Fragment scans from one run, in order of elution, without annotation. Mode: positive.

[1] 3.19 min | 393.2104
144.924:6
149.020:10
151.027:8
159.011:10
177.022:6
184.941:14
186.960:15
209.952:6
211.144:6
244.047:7
285.956:6
313.062:7
314.989:6
339.002:6
342.315:8
343.288:5
345.877:7
349.004:7
349.116:10
349.188:7
352.183:6
369.248:5
370.024:9
393.208:100

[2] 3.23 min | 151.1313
91.051:5
92.051:6
92.064:5
106.060:4
111.007:5
120.079:13
121.081:5
122.095:6
128.021:6
128.984:4
130.976:4
132.002:8
134.057:3
134.095:29
134.939:6
135.066:5
135.104:100
135.884:3
136.107:20
137.070:3
149.120:4
151.131:16

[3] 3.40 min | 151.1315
100.956:8
105.064:9
108.988:8
110.977:11
116.975:10
120.079:21
122.099:7
129.018:6
132.004:19
133.084:10
134.095:86
135.104:100
136.039:7
136.107:25
138.090:10
146.989:8
148.111:8
151.129:57

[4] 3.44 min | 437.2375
136.032:8
154.946:9
187.102:9
227.004:9
227.091:11
230.012:7
232.085:8
233.135:7
239.092:12
250.037:9
251.048:11
253.095:15
255.104:11
264.988:10
307.139:7
313.213:8
318.004:7
325.063:11
338.822:9
342.134:10
349.935:8
357.954:8
362.033:12
365.140:8
375.319:10
377.446:9
382.960:11
388.883:10
393.978:8
395.995:9
412.056:9
413.972:8
418.020:16
421.355:7
435.222:8
437.235:100

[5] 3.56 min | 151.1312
91.051:5
94.077:5
110.008:6
110.977:10
113.964:5
115.046:5
117.057:2
119.833:3
119.938:4
120.082:18
121.081:6
121.098:4
122.094:4
128.982:4
132.002:5
133.089:4
134.096:35
135.043:5
135.104:100
135.963:5
136.079:6
136.107:12
151.132:25

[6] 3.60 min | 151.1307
106.062:4
108.082:4
110.007:3
119.016:8
119.070:5
120.080:12
132.006:12
132.079:6
133.013:6
134.097:52
135.103:100
135.163:8
135.947:6
136.104:17
146.035:6
146.994:6
149.023:8
151.132:16

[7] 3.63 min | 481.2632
176.004:6
179.064:6
182.863:5
188.963:6
218.916:8
256.094:5
257.059:7
260.058:6
274.117:5
283.230:5
291.030:9
298.853:5
311.128:10
313.203:7
318.089:9
330.373:8
333.024:6
335.034:4
352.860:6
357.168:7
369.871:5
377.906:4
398.145:7
408.054:5
410.901:5
441.288:15
462.028:5
481.262:100

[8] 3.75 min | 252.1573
97.100:12
129.958:15
132.083:12
132.906:16
148.992:12
149.103:11
151.110:11
152.948:6
154.080:7
162.977:10
167.011:7
169.095:10
183.914:8
188.023:7
192.940:11
193.995:7
194.931:15
201.935:13
208.136:15
209.024:11
209.154:7
211.978:8
212.946:13
213.040:11
213.918:8
219.210:12
220.012:12
223.908:15
228.055:11
228.960:10
236.930:13
248.171:15
252.157:100

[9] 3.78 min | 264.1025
93.070:6
98.058:5
103.054:6
104.063:5
119.046:5
124.051:5
132.079:5
136.004:5
138.056:10
139.081:6
151.044:6
152.995:8
153.059:8
155.055:6
159.015:5
160.049:5
168.046:5
169.059:6
172.111:8
177.028:5
180.051:5
181.049:6
190.056:5
193.028:6
199.067:6
201.129:5
208.070:7
219.025:6
228.032:7
236.229:5
242.099:5
245.127:9
246.132:5
253.064:7
262.174:5
264.101:100

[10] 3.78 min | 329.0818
124.011:15
136.007:43
137.011:12
144.082:13
149.028:12
151.046:15
183.089:12
185.023:12
191.012:13
208.001:17
209.019:12
213.066:16
214.075:14
223.007:14
226.056:12
231.064:12
237.044:12
255.075:12
258.785:13
264.090:12
267.110:18
268.114:29
271.035:16
277.893:13
283.072:73
284.076:22
285.107:12
292.088:15
295.050:14
301.084:87
302.090:26
303.070:12
311.160:12
319.094:89
327.102:12
329.080:100

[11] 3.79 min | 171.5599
91.061:12
96.015:13
101.000:15
103.052:10
104.059:11
105.070:10
115.039:9
119.039:12
120.049:13
124.042:11
128.045:14
128.998:16
131.019:13
132.005:14
132.081:12
132.963:11
132.993:9
134.937:13
138.056:25
139.988:13
141.019:14
142.042:13
148.007:11
149.023:12
150.016:11
151.049:16
151.071:10
153.890:7
156.969:7
159.033:10
160.051:100
161.049:17
165.031:11
168.988:10
169.057:50
170.041:13

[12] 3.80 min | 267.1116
126.953:13
129.142:9
130.865:11
144.967:11
151.950:9
152.066:11
152.953:17
155.898:10
157.903:10
159.000:13
162.870:7
176.039:8
179.001:14
182.960:15
187.031:9
196.905:8
205.104:9
206.984:5
207.101:13
221.929:10
233.035:12
233.056:13
243.032:7
243.100:10
247.166:9
248.081:10
253.999:11
265.043:11
265.103:15
267.111:100

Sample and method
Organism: Actinomyces naeslundii
MS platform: maXis
Medium: SHI medium
Time: 72 h
Material: bacterial culture extract
Dataset: Actinomyces naeslundi oral isolate
